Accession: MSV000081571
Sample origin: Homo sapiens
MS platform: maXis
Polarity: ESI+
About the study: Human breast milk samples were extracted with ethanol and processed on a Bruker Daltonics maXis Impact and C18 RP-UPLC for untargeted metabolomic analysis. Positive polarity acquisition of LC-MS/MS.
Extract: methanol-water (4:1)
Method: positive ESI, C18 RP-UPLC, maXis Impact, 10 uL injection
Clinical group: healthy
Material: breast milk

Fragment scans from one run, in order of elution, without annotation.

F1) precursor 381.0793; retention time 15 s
│ m/z │ Abund │
│ 185.0261 │ 3 │
│ 381.0770 │ 100 │

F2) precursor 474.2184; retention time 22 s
│ m/z │ Abund │
│ 86.0964 │ 25 │
│ 88.0433 │ 3 │
│ 111.0474 │ 3 │
│ 132.1018 │ 100 │
│ 133.1048 │ 6 │
│ 134.0440 │ 11 │
│ 145.0497 │ 8 │
│ 163.0594 │ 5 │
│ 223.0221 │ 3 │
│ 296.0236 │ 3 │

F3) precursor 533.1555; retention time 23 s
│ m/z │ Abund │
│ 182.0338 │ 18 │
│ 191.0390 │ 45 │
│ 200.0434 │ 24 │
│ 263.0612 │ 23 │
│ 272.0653 │ 41 │
│ 281.0710 │ 20 │
│ 321.0503 │ 16 │
│ 344.0845 │ 11 │
│ 353.0916 │ 45 │
│ 362.0971 │ 100 │

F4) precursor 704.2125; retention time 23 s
│ m/z │ Abund │
│ 145.0498 │ 4 │
│ 163.0601 │ 15 │
│ 272.0649 │ 3 │
│ 325.1131 │ 6 │
│ 343.1243 │ 2 │
│ 353.0922 │ 4 │
│ 362.0970 │ 30 │
│ 363.0982 │ 3 │
│ 365.1056 │ 100 │
│ 366.1087 │ 5 │

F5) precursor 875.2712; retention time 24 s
│ m/z │ Abund │
│ 353.0909 │ 4 │
│ 362.0972 │ 100 │
│ 363.0991 │ 9 │
│ 364.0979 │ 3 │
│ 533.1531 │ 12 │
│ 533.6542 │ 5 │

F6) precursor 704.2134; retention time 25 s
│ m/z │ Abund │
│ 145.0497 │ 5 │
│ 163.0605 │ 14 │
│ 272.0662 │ 3 │
│ 281.0698 │ 2 │
│ 325.1135 │ 6 │
│ 353.0923 │ 5 │
│ 362.0967 │ 30 │
│ 363.1010 │ 3 │
│ 365.1057 │ 100 │
│ 366.1089 │ 6 │

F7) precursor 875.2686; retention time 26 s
│ m/z │ Abund │
│ 353.0933 │ 4 │
│ 362.0968 │ 100 │
│ 363.0995 │ 9 │
│ 533.1549 │ 12 │
│ 533.6529 │ 4 │

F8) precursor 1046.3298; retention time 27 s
│ m/z │ Abund │
│ 163.0620 │ 4 │
│ 325.1158 │ 6 │
│ 343.1262 │ 3 │
│ 362.0966 │ 100 │
│ 363.0990 │ 9 │
│ 364.0913 │ 3 │
│ 365.1053 │ 16 │
│ 533.1539 │ 47 │
│ 533.6562 │ 21 │
│ 534.1584 │ 6 │

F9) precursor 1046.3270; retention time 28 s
│ m/z │ Abund │
│ 163.0601 │ 5 │
│ 325.1161 │ 7 │
│ 343.1241 │ 4 │
│ 362.0967 │ 100 │
│ 363.1010 │ 8 │
│ 365.1063 │ 15 │
│ 533.1541 │ 42 │
│ 533.6556 │ 18 │
│ 534.1562 │ 7 │

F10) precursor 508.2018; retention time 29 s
│ m/z │ Abund │
│ 97.0315 │ 4 │
│ 120.0812 │ 100 │
│ 121.0835 │ 6 │
│ 131.0477 │ 5 │
│ 145.0505 │ 5 │
│ 149.0579 │ 5 │
│ 166.0859 │ 60 │
│ 167.0865 │ 6 │
│ 362.0995 │ 4 │
│ 365.1030 │ 19 │

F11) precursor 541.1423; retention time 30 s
│ m/z │ Abund │
│ 127.0410 │ 14 │
│ 145.0514 │ 18 │
│ 174.9674 │ 15 │
│ 234.9881 │ 28 │
│ 276.9994 │ 100 │
│ 278.0021 │ 12 │
│ 295.0086 │ 26 │
│ 337.0219 │ 26 │
│ 379.0336 │ 35 │
│ 397.0446 │ 47 │

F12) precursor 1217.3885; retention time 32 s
│ m/z │ Abund │
│ 163.0615 │ 9 │
│ 325.1125 │ 7 │
│ 343.1237 │ 11 │
│ 362.0957 │ 100 │
│ 363.1003 │ 10 │
│ 365.1056 │ 12 │
│ 533.1558 │ 91 │
│ 533.6534 │ 39 │
│ 534.1567 │ 12 │
│ 704.7144 │ 13 │

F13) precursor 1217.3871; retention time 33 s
│ m/z │ Abund │
│ 325.1148 │ 5 │
│ 343.1253 │ 6 │
│ 360.1472 │ 6 │
│ 362.0962 │ 100 │
│ 363.0933 │ 6 │
│ 365.1093 │ 11 │
│ 533.1531 │ 78 │
│ 533.6553 │ 38 │
│ 534.1519 │ 9 │
│ 704.2048 │ 8 │

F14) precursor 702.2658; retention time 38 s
│ m/z │ Abund │
│ 145.0496 │ 11 │
│ 163.0602 │ 32 │
│ 263.0613 │ 5 │
│ 272.0662 │ 11 │
│ 281.0727 │ 7 │
│ 325.1148 │ 11 │
│ 343.1220 │ 5 │
│ 353.0926 │ 17 │
│ 362.0969 │ 100 │
│ 365.1049 │ 14 │

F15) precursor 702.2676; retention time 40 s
│ m/z │ Abund │
│ 145.0487 │ 7 │
│ 163.0598 │ 25 │
│ 263.0615 │ 6 │
│ 272.0682 │ 8 │
│ 281.0701 │ 9 │
│ 325.1132 │ 15 │
│ 353.0934 │ 15 │
│ 362.0969 │ 100 │
│ 363.1020 │ 4 │
│ 365.1054 │ 12 │

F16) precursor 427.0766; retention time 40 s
│ m/z │ Abund │
│ 158.9977 │ 25 │
│ 182.0351 │ 14 │
│ 195.0206 │ 12 │
│ 219.0170 │ 19 │
│ 243.0175 │ 11 │
│ 261.0291 │ 74 │
│ 262.0301 │ 11 │
│ 272.0612 │ 13 │
│ 279.0386 │ 100 │
│ 280.0450 │ 12 │

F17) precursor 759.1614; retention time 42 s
│ m/z │ Abund │
│ 261.0315 │ 11 │
│ 279.0380 │ 62 │
│ 321.0517 │ 59 │
│ 322.0543 │ 14 │
│ 417.0475 │ 37 │
│ 419.0488 │ 12 │
│ 435.0621 │ 39 │
│ 483.1025 │ 100 │
│ 484.1061 │ 20 │
│ 603.1409 │ 40 │

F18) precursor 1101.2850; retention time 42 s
│ m/z │ Abund │
│ 365.1058 │ 13 │
│ 417.0461 │ 17 │
│ 435.0525 │ 15 │
│ 483.1022 │ 25 │
│ 603.1428 │ 100 │
│ 604.1409 │ 13 │
│ 759.1590 │ 39 │
│ 760.1711 │ 14 │
│ 761.1689 │ 22 │
│ 762.1547 │ 14 │

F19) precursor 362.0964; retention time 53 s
│ m/z │ Abund │
│ 85.0290 │ 34 │
│ 143.0001 │ 33 │
│ 145.0489 │ 32 │
│ 191.0377 │ 100 │
│ 200.0417 │ 35 │
│ 201.0050 │ 49 │
│ 251.0651 │ 37 │
│ 261.0281 │ 35 │
│ 279.0388 │ 54 │
│ 347.0894 │ 45 │

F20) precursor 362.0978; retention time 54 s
│ m/z │ Abund │
│ 97.0575 │ 46 │
│ 145.0500 │ 58 │
│ 161.0232 │ 44 │
│ 191.0360 │ 100 │
│ 201.0592 │ 48 │
│ 231.0191 │ 47 │
│ 261.0362 │ 54 │
│ 272.0705 │ 58 │
│ 279.0382 │ 76 │
│ 305.0924 │ 58 │

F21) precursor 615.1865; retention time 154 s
│ m/z │ Abund │
│ 262.0293 │ 2 │
│ 301.0733 │ 12 │
│ 335.0512 │ 3 │
│ 337.1057 │ 100 │
│ 338.1063 │ 10 │
│ 339.1218 │ 3 │
│ 355.9428 │ 2 │
│ 371.0703 │ 3 │
│ 470.9664 │ 2 │
│ 486.9537 │ 3 │

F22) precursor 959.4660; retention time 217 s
│ m/z │ Abund │
│ 183.1495 │ 27 │
│ 189.1233 │ 10 │
│ 211.1451 │ 15 │
│ 286.1771 │ 100 │
│ 287.1791 │ 26 │
│ 385.2478 │ 11 │
│ 858.4058 │ 9 │
│ 858.6600 │ 6 │
│ 858.9003 │ 8 │
│ 859.4122 │ 6 │

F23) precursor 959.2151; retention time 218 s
│ m/z │ Abund │
│ 86.0950 │ 5 │
│ 171.0757 │ 4 │
│ 183.1471 │ 17 │
│ 211.1444 │ 18 │
│ 212.1442 │ 5 │
│ 286.1764 │ 100 │
│ 287.1824 │ 14 │
│ 385.2385 │ 4 │
│ 762.8376 │ 3 │
│ 858.3992 │ 5 │

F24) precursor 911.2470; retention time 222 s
│ m/z │ Abund │
│ 120.0796 │ 17 │
│ 183.1518 │ 13 │
│ 201.0865 │ 12 │
│ 231.0989 │ 8 │
│ 233.1648 │ 45 │
│ 261.1557 │ 13 │
│ 286.1771 │ 100 │
│ 332.2013 │ 9 │
│ 629.5237 │ 7 │
│ 704.2979 │ 8 │

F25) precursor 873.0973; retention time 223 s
│ m/z │ Abund │
│ 157.1334 │ 75 │
│ 183.1493 │ 58 │
│ 184.1545 │ 7 │
│ 211.1452 │ 35 │
│ 244.0930 │ 19 │
│ 254.1626 │ 7 │
│ 286.1774 │ 100 │
│ 287.1792 │ 24 │
│ 428.2172 │ 9 │
│ 686.3973 │ 7 │

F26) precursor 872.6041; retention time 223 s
│ m/z │ Abund │
│ 129.1033 │ 18 │
│ 157.1323 │ 44 │
│ 183.1481 │ 34 │
│ 211.1439 │ 26 │
│ 212.1485 │ 9 │
│ 227.0670 │ 10 │
│ 244.0912 │ 21 │
│ 254.1616 │ 10 │
│ 286.1773 │ 100 │
│ 287.1801 │ 17 │

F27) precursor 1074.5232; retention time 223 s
│ m/z │ Abund │
│ 183.1485 │ 20 │
│ 189.1230 │ 9 │
│ 211.1428 │ 11 │
│ 215.1368 │ 6 │
│ 286.1772 │ 100 │
│ 287.1779 │ 14 │
│ 386.2430 │ 6 │
│ 705.2691 │ 6 │
│ 845.7086 │ 6 │
│ 940.4367 │ 11 │

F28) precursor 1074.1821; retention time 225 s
│ m/z │ Abund │
│ 183.1477 │ 17 │
│ 184.1560 │ 8 │
│ 211.1401 │ 8 │
│ 286.1765 │ 100 │
│ 287.1812 │ 9 │
│ 775.0458 │ 9 │
│ 840.9616 │ 7 │
│ 870.1046 │ 8 │
│ 897.0494 │ 10 │
│ 902.4046 │ 8 │

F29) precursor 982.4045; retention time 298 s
│ m/z │ Abund │
│ 129.1046 │ 35 │
│ 183.1496 │ 66 │
│ 211.1429 │ 41 │
│ 226.1188 │ 100 │
│ 226.1525 │ 30 │
│ 323.1737 │ 31 │
│ 354.1799 │ 37 │
│ 470.2431 │ 26 │
│ 511.2834 │ 28 │
│ 624.3738 │ 32 │

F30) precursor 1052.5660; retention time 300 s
│ m/z │ Abund │
│ 183.1488 │ 42 │
│ 198.1250 │ 23 │
│ 211.1459 │ 29 │
│ 226.1186 │ 100 │
│ 226.1587 │ 15 │
│ 323.1721 │ 23 │
│ 436.2565 │ 18 │
│ 470.2382 │ 15 │
│ 511.2869 │ 15 │
│ 624.3847 │ 20 │

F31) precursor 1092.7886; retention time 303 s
│ m/z │ Abund │
│ 183.1501 │ 52 │
│ 211.1422 │ 48 │
│ 217.1328 │ 27 │
│ 226.1175 │ 100 │
│ 323.1716 │ 26 │
│ 354.1747 │ 34 │
│ 436.2527 │ 29 │
│ 511.2891 │ 22 │
│ 598.2995 │ 24 │
│ 624.3638 │ 25 │

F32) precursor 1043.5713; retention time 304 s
│ m/z │ Abund │
│ 101.0727 │ 18 │
│ 110.0716 │ 16 │
│ 136.0754 │ 16 │
│ 183.1485 │ 50 │
│ 211.1447 │ 36 │
│ 226.1189 │ 100 │
│ 323.1750 │ 16 │
│ 436.2541 │ 23 │
│ 453.2497 │ 18 │
│ 511.2820 │ 23 │

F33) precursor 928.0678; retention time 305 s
│ m/z │ Abund │
│ 183.1493 │ 50 │
│ 198.1230 │ 28 │
│ 211.1434 │ 43 │
│ 226.1200 │ 100 │
│ 323.1680 │ 19 │
│ 354.1743 │ 28 │
│ 436.2510 │ 21 │
│ 453.2450 │ 18 │
│ 550.3107 │ 16 │
│ 624.3624 │ 21 │

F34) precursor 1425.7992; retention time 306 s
│ m/z │ Abund │
│ 183.1492 │ 26 │
│ 211.1418 │ 32 │
│ 226.1202 │ 100 │
│ 323.1722 │ 25 │
│ 408.2606 │ 24 │
│ 436.2539 │ 92 │
│ 470.2421 │ 24 │
│ 511.2856 │ 38 │
│ 598.3066 │ 34 │
│ 1059.6073 │ 28 │

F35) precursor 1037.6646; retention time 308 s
│ m/z │ Abund │
│ 129.1018 │ 22 │
│ 183.1474 │ 58 │
│ 211.1456 │ 46 │
│ 226.1184 │ 100 │
│ 245.1290 │ 30 │
│ 323.1704 │ 19 │
│ 327.1615 │ 21 │
│ 354.1720 │ 24 │
│ 436.2559 │ 24 │
│ 566.3297 │ 20 │

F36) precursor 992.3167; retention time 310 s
│ m/z │ Abund │
│ 110.0708 │ 23 │
│ 183.1495 │ 51 │
│ 197.1290 │ 20 │
│ 198.1226 │ 25 │
│ 211.1451 │ 42 │
│ 226.1177 │ 100 │
│ 323.1743 │ 23 │
│ 327.1634 │ 19 │
│ 354.1788 │ 38 │
│ 436.2533 │ 27 │

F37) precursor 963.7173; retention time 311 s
│ m/z │ Abund │
│ 169.1349 │ 23 │
│ 183.1490 │ 35 │
│ 198.1255 │ 33 │
│ 211.1448 │ 51 │
│ 226.1202 │ 100 │
│ 233.1294 │ 17 │
│ 367.2359 │ 26 │
│ 453.2440 │ 20 │
│ 465.2110 │ 18 │
│ 509.3088 │ 18 │

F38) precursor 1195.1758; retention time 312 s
│ m/z │ Abund │
│ 183.1501 │ 38 │
│ 211.1441 │ 42 │
│ 226.1179 │ 100 │
│ 268.1284 │ 61 │
│ 286.1396 │ 43 │
│ 323.1717 │ 37 │
│ 381.2156 │ 30 │
│ 399.2226 │ 47 │
│ 436.2527 │ 40 │
│ 1143.6433 │ 35 │

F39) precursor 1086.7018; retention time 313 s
│ m/z │ Abund │
│ 183.1500 │ 58 │
│ 211.1446 │ 35 │
│ 226.1194 │ 100 │
│ 286.1383 │ 34 │
│ 323.1715 │ 42 │
│ 354.1763 │ 42 │
│ 381.2159 │ 56 │
│ 436.2574 │ 53 │
│ 511.2880 │ 34 │
│ 624.3683 │ 30 │

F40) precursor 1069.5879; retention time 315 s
│ m/z │ Abund │
│ 183.1476 │ 46 │
│ 198.1245 │ 27 │
│ 211.1443 │ 59 │
│ 226.1194 │ 100 │
│ 309.1533 │ 26 │
│ 354.1840 │ 30 │
│ 436.2506 │ 32 │
│ 511.2887 │ 25 │
│ 598.3066 │ 28 │
│ 624.3661 │ 37 │

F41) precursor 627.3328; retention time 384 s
│ m/z │ Abund │
│ 160.9998 │ 6 │
│ 308.0854 │ 7 │
│ 337.1035 │ 8 │
│ 414.8075 │ 6 │
│ 423.9656 │ 7 │
│ 512.8200 │ 6 │
│ 542.0220 │ 7 │
│ 609.3384 │ 6 │
│ 624.0278 │ 40 │
│ 627.3335 │ 100 │

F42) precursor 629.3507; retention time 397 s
│ m/z │ Abund │
│ 257.0697 │ 6 │
│ 280.8671 │ 6 │
│ 282.9601 │ 6 │
│ 288.0844 │ 8 │
│ 316.1338 │ 9 │
│ 341.1582 │ 7 │
│ 347.1013 │ 8 │
│ 468.8179 │ 8 │
│ 475.2487 │ 6 │
│ 629.3466 │ 100 │

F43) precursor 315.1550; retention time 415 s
│ m/z │ Abund │
│ 105.0336 │ 17 │
│ 149.0588 │ 25 │
│ 255.1028 │ 11 │
│ 257.1398 │ 35 │
│ 271.1044 │ 14 │
│ 275.1512 │ 100 │
│ 276.1573 │ 26 │
│ 293.1642 │ 57 │
│ 309.1346 │ 13 │
│ 311.1781 │ 15 │

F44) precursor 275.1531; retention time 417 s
│ m/z │ Abund │
│ 84.9603 │ 3 │
│ 123.0692 │ 3 │
│ 123.1004 │ 3 │
│ 239.1349 │ 25 │
│ 241.1636 │ 3 │
│ 256.2654 │ 3 │
│ 257.1425 │ 27 │
│ 258.1428 │ 2 │
│ 259.1683 │ 2 │
│ 275.1522 │ 100 │

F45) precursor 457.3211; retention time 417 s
│ m/z │ Abund │
│ 239.1309 │ 13 │
│ 257.1448 │ 21 │
│ 275.1523 │ 100 │
│ 276.1564 │ 10 │
│ 277.1548 │ 5 │
│ 277.1858 │ 6 │
│ 293.1647 │ 47 │
│ 294.1767 │ 3 │
│ 311.1783 │ 4 │
│ 457.3172 │ 4 │

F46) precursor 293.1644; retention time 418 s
│ m/z │ Abund │
│ 149.0239 │ 4 │
│ 159.0035 │ 3 │
│ 235.0503 │ 3 │
│ 239.1281 │ 13 │
│ 257.1417 │ 31 │
│ 275.1523 │ 100 │
│ 276.1564 │ 6 │
│ 277.1532 │ 8 │
│ 278.1677 │ 6 │
│ 293.1654 │ 41 │

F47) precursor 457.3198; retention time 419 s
│ m/z │ Abund │
│ 173.0837 │ 5 │
│ 239.1263 │ 12 │
│ 257.1429 │ 19 │
│ 275.1518 │ 100 │
│ 276.1537 │ 16 │
│ 277.1670 │ 8 │
│ 293.1640 │ 46 │
│ 295.1656 │ 5 │
│ 311.1776 │ 11 │
│ 339.2151 │ 5 │

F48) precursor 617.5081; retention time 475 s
│ m/z │ Abund │
│ 184.0753 │ 90 │
│ 252.9292 │ 26 │
│ 257.8930 │ 26 │
│ 351.9608 │ 47 │
│ 415.9713 │ 33 │
│ 426.8317 │ 27 │
│ 455.9894 │ 29 │
│ 477.9916 │ 72 │
│ 540.0104 │ 45 │
│ 617.5054 │ 100 │

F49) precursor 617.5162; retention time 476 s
│ m/z │ Abund │
│ 111.0541 │ 37 │
│ 184.0739 │ 100 │
│ 336.2638 │ 35 │
│ 337.1269 │ 35 │
│ 365.0779 │ 35 │
│ 393.9700 │ 49 │
│ 477.9930 │ 55 │
│ 540.0007 │ 99 │
│ 562.1906 │ 38 │
│ 617.5159 │ 66 │

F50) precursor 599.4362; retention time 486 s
│ m/z │ Abund │
│ 319.1949 │ 27 │
│ 320.2013 │ 6 │
│ 337.2065 │ 100 │
│ 338.2108 │ 17 │
│ 339.2308 │ 3 │
│ 355.2143 │ 23 │
│ 356.2214 │ 6 │

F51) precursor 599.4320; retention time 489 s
│ m/z │ Abund │
│ 120.0476 │ 6 │
│ 319.1886 │ 19 │
│ 320.1983 │ 10 │
│ 337.2046 │ 100 │
│ 338.2095 │ 30 │
│ 339.2131 │ 16 │
│ 339.2955 │ 5 │
│ 355.2162 │ 15 │
│ 372.1721 │ 6 │
│ 458.9651 │ 6 │

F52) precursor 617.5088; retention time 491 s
│ m/z │ Abund │
│ 280.9703 │ 27 │
│ 334.1625 │ 42 │
│ 335.1697 │ 100 │
│ 337.1027 │ 27 │
│ 337.1665 │ 44 │
│ 338.1717 │ 32 │
│ 441.5359 │ 24 │
│ 480.9781 │ 23 │
│ 540.0015 │ 59 │
│ 617.5157 │ 84 │

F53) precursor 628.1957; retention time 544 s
│ m/z │ Abund │
│ 223.0624 │ 69 │
│ 224.0663 │ 19 │
│ 225.0429 │ 47 │
│ 266.9986 │ 24 │
│ 285.0117 │ 30 │
│ 299.0634 │ 78 │
│ 355.0714 │ 100 │
│ 356.0712 │ 39 │
│ 359.0312 │ 30 │
│ 373.0941 │ 18 │

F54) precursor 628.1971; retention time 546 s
│ m/z │ Abund │
│ 223.0628 │ 56 │
│ 225.0485 │ 35 │
│ 285.0104 │ 47 │
│ 286.0112 │ 21 │
│ 299.0599 │ 24 │
│ 300.0577 │ 20 │
│ 355.0710 │ 100 │
│ 356.0788 │ 18 │
│ 357.0673 │ 24 │
│ 371.1013 │ 28 │

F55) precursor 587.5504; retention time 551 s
│ m/z │ Abund │
│ 152.0833 │ 5 │
│ 153.9858 │ 4 │
│ 210.1472 │ 5 │
│ 215.0240 │ 4 │
│ 226.2275 │ 5 │
│ 232.0251 │ 5 │
│ 299.1405 │ 6 │
│ 313.2721 │ 4 │
│ 337.0114 │ 5 │
│ 587.5489 │ 100 │

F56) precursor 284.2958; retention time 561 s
│ m/z │ Abund │
│ 84.0812 │ 8 │
│ 115.9660 │ 13 │
│ 230.9012 │ 12 │
│ 233.9011 │ 16 │
│ 238.2588 │ 8 │
│ 246.9044 │ 15 │
│ 256.8873 │ 9 │
│ 266.2903 │ 32 │
│ 267.2867 │ 10 │
│ 284.2981 │ 100 │

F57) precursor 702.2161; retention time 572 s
│ m/z │ Abund │
│ 184.0747 │ 50 │
│ 223.0654 │ 43 │
│ 225.0450 │ 28 │
│ 285.0106 │ 28 │
│ 299.0634 │ 63 │
│ 355.0700 │ 100 │
│ 356.0707 │ 33 │
│ 359.0296 │ 67 │
│ 371.1015 │ 29 │
│ 429.0905 │ 23 │

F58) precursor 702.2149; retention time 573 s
│ m/z │ Abund │
│ 184.0739 │ 95 │
│ 223.0648 │ 66 │
│ 225.0448 │ 26 │
│ 285.0132 │ 39 │
│ 299.0636 │ 84 │
│ 355.0724 │ 100 │
│ 356.0709 │ 39 │
│ 359.0306 │ 66 │
│ 371.1039 │ 22 │
│ 429.0871 │ 28 │

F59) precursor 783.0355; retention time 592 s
│ m/z │ Abund │
│ 99.0828 │ 6 │
│ 115.0770 │ 6 │
│ 117.0946 │ 8 │
│ 184.0741 │ 100 │
│ 261.1753 │ 8 │
│ 475.2909 │ 11 │
│ 533.3333 │ 8 │
│ 591.3660 │ 11 │
│ 649.4103 │ 9 │
│ 707.4614 │ 8 │

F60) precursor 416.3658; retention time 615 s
│ m/z │ Abund │
│ 122.0732 │ 4 │
│ 123.0817 │ 5 │
│ 150.0686 │ 18 │
│ 151.0755 │ 100 │
│ 152.0818 │ 14 │
│ 177.0925 │ 8 │
│ 191.1074 │ 34 │
│ 192.1096 │ 4 │
│ 205.1225 │ 4 │
│ 416.3666 │ 33 │

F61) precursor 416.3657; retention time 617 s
│ m/z │ Abund │
│ 123.0806 │ 6 │
│ 150.0683 │ 27 │
│ 151.0752 │ 100 │
│ 152.0814 │ 12 │
│ 164.0847 │ 4 │
│ 177.0916 │ 10 │
│ 191.1062 │ 30 │
│ 192.1102 │ 5 │
│ 205.1252 │ 3 │
│ 416.3653 │ 22 │

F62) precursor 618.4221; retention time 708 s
│ m/z │ Abund │
│ 166.0935 │ 92 │
│ 237.0335 │ 51 │
│ 290.9235 │ 45 │
│ 356.2934 │ 41 │
│ 413.9746 │ 70 │
│ 539.9976 │ 48 │
│ 558.0319 │ 100 │
